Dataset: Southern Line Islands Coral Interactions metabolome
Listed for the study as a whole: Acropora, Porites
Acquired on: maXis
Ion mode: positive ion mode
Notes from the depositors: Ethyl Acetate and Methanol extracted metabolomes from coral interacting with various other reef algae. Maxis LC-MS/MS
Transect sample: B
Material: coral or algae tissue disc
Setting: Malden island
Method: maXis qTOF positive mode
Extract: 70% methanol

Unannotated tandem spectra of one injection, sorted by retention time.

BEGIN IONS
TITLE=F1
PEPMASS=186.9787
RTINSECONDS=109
116.9711 999
118.9691 542
120.9510 776
122.9583 786
126.9684 872
128.9669 500
132.9419 489
137.0390 553
138.9648 489
142.9902 553
END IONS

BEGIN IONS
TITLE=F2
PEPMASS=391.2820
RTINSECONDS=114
97.1039 148
109.0081 138
149.0229 999
180.0504 122
289.0766 117
314.1071 117
321.0342 140
331.2567 122
347.8554 122
389.2379 161
END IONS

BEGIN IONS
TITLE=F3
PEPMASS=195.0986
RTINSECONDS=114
112.0611 268
118.9634 380
120.9581 268
123.0797 336
130.0065 283
134.9418 283
138.9633 328
156.9624 999
174.9696 529
174.9880 492
END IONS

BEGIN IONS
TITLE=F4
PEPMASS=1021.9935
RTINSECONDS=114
100.1100 333
629.7598 357
688.0351 244
834.6122 276
847.2408 276
856.6989 235
872.6003 187
943.9897 999
944.9973 227
1001.9364 325
END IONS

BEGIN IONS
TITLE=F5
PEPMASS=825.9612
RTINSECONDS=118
435.8333 289
620.8411 342
688.9597 403
706.6676 245
709.9784 228
711.9208 307
763.6949 272
797.5822 359
822.0201 394
825.9624 999
END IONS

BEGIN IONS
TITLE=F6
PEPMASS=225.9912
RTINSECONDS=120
116.9714 457
135.9415 495
138.9633 704
156.9785 999
157.9771 514
161.1374 485
165.9429 447
174.9813 599
184.9277 485
200.9286 466
END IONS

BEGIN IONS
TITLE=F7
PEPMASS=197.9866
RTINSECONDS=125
80.0209 383
100.9542 421
108.1019 330
134.9386 330
140.9526 526
148.9586 330
156.9599 999
158.9675 308
175.9689 308
176.9796 323
END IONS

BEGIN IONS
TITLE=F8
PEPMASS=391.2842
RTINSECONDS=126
80.1046 455
135.1144 422
149.0230 999
151.0208 466
198.0500 455
224.9087 488
279.1833 477
284.8152 599
333.1906 477
337.8902 433
END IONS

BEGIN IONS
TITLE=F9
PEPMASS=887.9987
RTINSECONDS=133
367.2783 398
516.1311 398
540.2408 344
580.5576 569
710.9708 333
743.6368 333
778.6241 365
821.2004 365
843.9852 999
885.0035 333
END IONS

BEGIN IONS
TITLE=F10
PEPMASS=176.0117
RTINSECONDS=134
84.0223 290
97.9551 212
119.0200 221
122.9452 325
138.9521 655
146.9672 217
150.9523 433
156.9634 999
157.0904 271
158.9694 404
END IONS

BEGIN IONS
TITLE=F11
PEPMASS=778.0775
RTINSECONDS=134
107.9654 350
196.9675 381
384.0703 402
397.9551 360
463.8052 350
631.7648 505
634.7399 371
651.9344 340
693.9938 999
734.9401 443
END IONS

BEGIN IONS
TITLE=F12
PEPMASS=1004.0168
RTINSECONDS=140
668.7202 365
694.6452 419
712.9250 376
737.2458 516
762.6449 408
824.6260 193
943.9824 999
944.9873 559
945.9886 290
1002.3150 204
END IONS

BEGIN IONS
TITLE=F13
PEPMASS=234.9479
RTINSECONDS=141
136.9227 999
168.9124 505
174.9618 483
175.0566 473
179.1063 473
185.9171 494
195.0003 473
198.9338 655
199.9312 548
234.9499 784
END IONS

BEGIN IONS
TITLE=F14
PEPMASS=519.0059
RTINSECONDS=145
99.0515 384
292.9647 315
431.9820 323
437.8221 400
441.7666 446
455.5098 346
498.5012 999
507.5027 799
508.0016 438
508.4682 377
END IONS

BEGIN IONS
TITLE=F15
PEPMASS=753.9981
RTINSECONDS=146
118.9787 266
584.6462 275
624.6362 449
649.7562 257
664.7734 302
673.8309 376
711.9543 999
712.9744 596
713.9432 293
714.0152 467
END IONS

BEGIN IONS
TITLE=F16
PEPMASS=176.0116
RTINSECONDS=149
92.9080 293
97.9591 389
115.0517 357
124.9238 317
125.0039 309
134.9501 333
138.9538 999
140.9555 325
156.9624 912
168.9590 309
END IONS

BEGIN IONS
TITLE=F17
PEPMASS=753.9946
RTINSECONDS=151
245.9951 451
545.7880 333
663.7883 440
683.1575 440
707.9913 376
711.9634 999
712.1122 505
712.9464 419
713.9618 559
714.9780 322
END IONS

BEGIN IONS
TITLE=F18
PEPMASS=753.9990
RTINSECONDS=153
290.0013 486
562.2548 302
619.7258 220
622.8811 348
711.9770 999
712.9507 174
713.9518 376
713.9935 247
714.9459 211
715.9041 238
END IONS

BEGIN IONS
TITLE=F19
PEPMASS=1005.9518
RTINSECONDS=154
250.1835 294
712.1016 325
715.2387 457
853.8995 93
857.4860 186
943.9935 999
945.0007 232
947.0113 170
958.8202 147
971.8251 93
END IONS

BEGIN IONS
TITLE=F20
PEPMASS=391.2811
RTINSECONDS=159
107.0841 138
123.0842 126
130.0452 132
149.0228 999
168.0392 121
199.9396 126
216.8922 132
319.8943 164
343.1995 149
389.2443 138
END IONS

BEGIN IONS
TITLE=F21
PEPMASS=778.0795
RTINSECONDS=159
180.8955 265
326.6795 313
368.3624 224
391.2811 231
599.7139 272
693.9899 999
694.9772 326
706.3716 306
736.0359 482
737.0460 231
END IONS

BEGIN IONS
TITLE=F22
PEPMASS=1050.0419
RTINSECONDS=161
126.0297 166
129.0524 999
130.1610 193
881.1058 145
910.6055 140
943.9874 184
944.0391 175
1007.9819 145
1008.9869 127
1016.9433 110
END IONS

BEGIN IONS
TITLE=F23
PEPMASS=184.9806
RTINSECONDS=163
97.9709 468
99.9708 360
118.9698 387
124.9728 486
126.9663 999
128.9598 396
132.9691 459
133.9799 945
148.9659 423
156.9782 423
END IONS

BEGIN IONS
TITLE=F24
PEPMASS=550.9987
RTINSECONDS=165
181.0375 421
426.9788 359
456.3430 382
471.9856 351
472.9850 375
490.8463 351
509.9929 343
518.9932 351
527.9874 999
536.9897 671
END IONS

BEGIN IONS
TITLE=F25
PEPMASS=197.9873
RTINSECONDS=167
101.9547 314
116.9313 380
130.9570 533
134.9363 323
139.9460 342
152.9504 495
156.9638 999
157.9698 419
158.9569 342
174.9731 980
END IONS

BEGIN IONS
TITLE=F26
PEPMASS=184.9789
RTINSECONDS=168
97.9643 659
98.9618 999
106.9627 483
107.9592 494
116.9338 483
116.9682 724
124.9706 483
134.9421 483
138.9664 856
148.9611 516
END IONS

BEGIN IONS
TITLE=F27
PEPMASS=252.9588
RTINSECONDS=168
109.1038 262
165.1108 279
167.9257 224
184.9441 289
198.9276 377
216.9398 273
218.9431 273
234.9452 999
235.9453 240
252.9592 262
END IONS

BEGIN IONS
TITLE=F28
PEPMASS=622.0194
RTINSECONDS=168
136.9320 473
315.1949 526
416.8398 552
419.7870 486
437.2018 591
444.8006 552
486.7449 631
512.6959 486
540.0223 999
603.0918 513
END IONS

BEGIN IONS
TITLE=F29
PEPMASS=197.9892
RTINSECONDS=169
91.0526 250
112.0064 317
115.0560 224
138.9522 999
148.9683 255
156.8136 255
156.9668 458
170.9648 229
174.9734 937
176.9747 234
END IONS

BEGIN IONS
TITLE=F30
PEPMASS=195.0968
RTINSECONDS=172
50.9512 333
94.8965 303
110.0059 238
116.9338 309
136.9902 262
138.9500 999
140.9567 262
155.0837 280
156.9628 773
170.9596 250
END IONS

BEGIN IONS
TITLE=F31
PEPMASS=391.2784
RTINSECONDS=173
134.9456 262
149.0224 999
176.9155 238
256.0417 256
311.8890 256
332.2431 268
342.8181 262
353.8581 256
370.3860 335
370.8918 292
END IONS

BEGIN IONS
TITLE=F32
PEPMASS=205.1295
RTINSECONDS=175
106.0322 437
110.9747 475
115.9716 553
120.9546 524
136.9786 485
142.9832 999
147.9668 504
156.9718 960
172.9955 466
185.0443 417
END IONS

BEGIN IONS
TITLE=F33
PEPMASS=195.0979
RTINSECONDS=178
100.9543 335
105.0691 314
108.9479 370
122.9386 307
138.9497 293
140.9508 314
141.9474 391
142.9570 286
156.9621 999
158.9243 370
END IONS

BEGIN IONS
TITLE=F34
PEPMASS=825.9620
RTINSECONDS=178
161.0188 999
168.0005 813
196.9536 952
524.0383 883
693.9899 790
741.7169 999
764.8180 837
803.6876 790
822.0165 534
822.9926 906
END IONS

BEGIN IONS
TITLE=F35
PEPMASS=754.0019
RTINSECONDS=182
363.2993 311
482.0271 287
593.5059 270
599.2073 442
646.7968 336
658.8849 385
705.8430 279
711.9606 999
712.9678 311
713.9511 344
END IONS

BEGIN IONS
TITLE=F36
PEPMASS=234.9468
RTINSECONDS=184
163.0329 536
170.9908 418
174.9819 518
182.9276 454
198.9258 999
200.9274 481
201.9315 545
209.9315 472
212.9646 599
216.9389 490
END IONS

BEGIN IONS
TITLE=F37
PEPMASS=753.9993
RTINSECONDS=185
401.3016 336
427.8016 268
478.7422 216
483.9737 261
554.2278 283
567.9235 283
642.0826 276
711.9598 999
713.9539 485
714.9624 239
END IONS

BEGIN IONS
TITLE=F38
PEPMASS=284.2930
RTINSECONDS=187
97.1001 313
136.0617 999
183.9089 290
194.0621 320
198.9306 313
206.9287 305
242.9268 297
251.8960 343
262.9220 420
269.9132 404
END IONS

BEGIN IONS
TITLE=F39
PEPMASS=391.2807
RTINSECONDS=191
121.0261 277
149.0211 999
150.0234 263
167.0294 554
261.1243 277
289.8965 358
298.8950 270
299.0637 277
331.1956 263
357.8833 364
END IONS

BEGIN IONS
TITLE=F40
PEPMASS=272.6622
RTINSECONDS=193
103.0550 902
109.0644 736
128.9852 652
192.9380 777
224.9148 999
225.2164 680
234.0655 611
254.8647 819
269.9166 624
270.2764 721
END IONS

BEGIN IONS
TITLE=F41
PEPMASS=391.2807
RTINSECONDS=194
149.0236 999
149.0462 530
164.9216 479
180.1094 560
217.8784 479
235.1936 469
286.9254 591
290.9006 469
366.8629 469
388.8873 520
END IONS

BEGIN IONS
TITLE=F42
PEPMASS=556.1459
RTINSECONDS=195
136.0604 999
137.0672 209
179.0745 180
198.0922 196
226.0835 192
294.8997 209
398.6785 217
411.9335 205
425.0727 159
503.8296 171
END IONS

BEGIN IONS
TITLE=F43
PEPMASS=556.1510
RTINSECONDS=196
119.9578 175
136.0369 179
136.0606 999
137.0629 190
138.0524 179
151.9102 200
257.1194 150
388.8403 147
424.9906 168
466.3167 190
END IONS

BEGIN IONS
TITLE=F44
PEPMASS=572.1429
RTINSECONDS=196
135.0266 206
136.0601 185
152.0542 999
210.0874 196
301.1429 196
347.0027 196
402.9981 247
420.8728 196
449.9243 185
460.8185 185
END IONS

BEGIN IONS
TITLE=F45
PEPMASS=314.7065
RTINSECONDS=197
105.0691 393
198.8823 410
198.9335 401
220.9032 427
234.0838 401
239.0831 401
253.9251 367
254.1186 393
294.9208 999
312.3182 367
END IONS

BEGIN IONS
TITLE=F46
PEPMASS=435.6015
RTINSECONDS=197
136.0600 702
152.0549 494
163.1551 527
224.1633 593
237.1421 999
317.0069 527
339.3519 604
353.1623 505
417.7061 527
427.2133 494
END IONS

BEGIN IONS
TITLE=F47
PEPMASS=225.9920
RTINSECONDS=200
130.0136 418
136.9043 400
138.9616 999
139.9650 472
150.8939 390
156.9709 400
165.9176 390
166.9498 409
167.9569 381
174.9843 400
END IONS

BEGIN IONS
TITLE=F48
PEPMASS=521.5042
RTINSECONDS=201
267.1411 315
395.4838 305
442.4880 347
444.9774 470
451.4927 726
480.4821 513
481.4945 395
484.9203 347
498.4952 641
507.5032 999
END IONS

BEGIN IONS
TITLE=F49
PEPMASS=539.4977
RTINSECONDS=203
433.4687 238
442.4788 334
442.9852 210
480.4865 471
498.4936 999
499.0045 375
499.5186 234
507.4944 862
516.4844 210
518.5174 234
END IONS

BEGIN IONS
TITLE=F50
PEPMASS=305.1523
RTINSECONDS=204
130.0952 437
185.9091 510
191.0709 500
195.0922 531
207.9035 489
237.8782 999
239.9456 385
260.9121 427
292.8967 427
305.1559 916
END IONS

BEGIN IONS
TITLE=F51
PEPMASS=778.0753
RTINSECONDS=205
235.0013 336
376.8264 240
488.8729 344
564.8068 304
578.8049 240
693.9837 999
695.0079 288
735.9564 248
736.0581 272
775.9944 248
END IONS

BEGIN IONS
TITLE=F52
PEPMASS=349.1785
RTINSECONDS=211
93.0405 217
120.0778 217
147.1207 208
194.9116 273
194.9560 273
219.1348 208
250.0862 208
282.9342 236
296.6832 227
349.1832 999
END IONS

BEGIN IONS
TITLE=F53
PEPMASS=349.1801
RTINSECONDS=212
119.0700 236
145.1032 212
190.1202 217
203.9079 217
251.0723 212
256.8897 207
268.9267 221
275.1046 212
284.8826 306
349.1808 999
END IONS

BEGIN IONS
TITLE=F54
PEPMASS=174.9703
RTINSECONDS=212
90.9008 315
120.9408 405
138.9510 999
140.9698 441
148.9466 315
156.9284 252
156.9606 684
157.9624 279
166.9600 360
174.9715 774
END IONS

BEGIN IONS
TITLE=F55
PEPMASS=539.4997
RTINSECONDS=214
369.1729 490
373.7032 481
386.4749 999
395.4859 777
424.4614 509
451.5034 546
452.0080 500
480.4816 592
498.4874 509
525.9449 527
END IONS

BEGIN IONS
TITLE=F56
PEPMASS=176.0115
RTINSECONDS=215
96.9394 357
120.9371 300
134.9433 357
138.9506 999
141.9475 682
155.8978 390
156.9641 641
158.9595 333
159.0298 414
162.9761 406
END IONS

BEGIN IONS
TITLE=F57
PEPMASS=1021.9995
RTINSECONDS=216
168.0625 478
325.1454 391
384.7769 358
413.2630 358
810.1845 369
908.5773 315
930.9536 369
942.8456 326
943.9807 999
943.9955 727
END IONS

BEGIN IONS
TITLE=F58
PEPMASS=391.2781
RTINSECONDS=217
120.0799 295
149.0240 999
150.0271 308
156.0768 295
220.9031 289
265.8477 358
289.1109 308
308.8665 333
317.1735 339
344.2643 327
END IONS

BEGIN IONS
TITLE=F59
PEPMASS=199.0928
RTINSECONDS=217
106.9956 301
112.0507 294
116.9748 335
120.0254 294
120.9542 547
122.9520 294
138.9513 999
156.9631 609
158.9664 506
174.9745 280
END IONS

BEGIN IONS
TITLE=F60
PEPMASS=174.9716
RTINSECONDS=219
97.9591 369
105.9380 495
115.9737 495
120.9550 679
138.0219 437
138.9599 601
139.9545 446
142.9880 456
156.9628 999
157.9573 388
END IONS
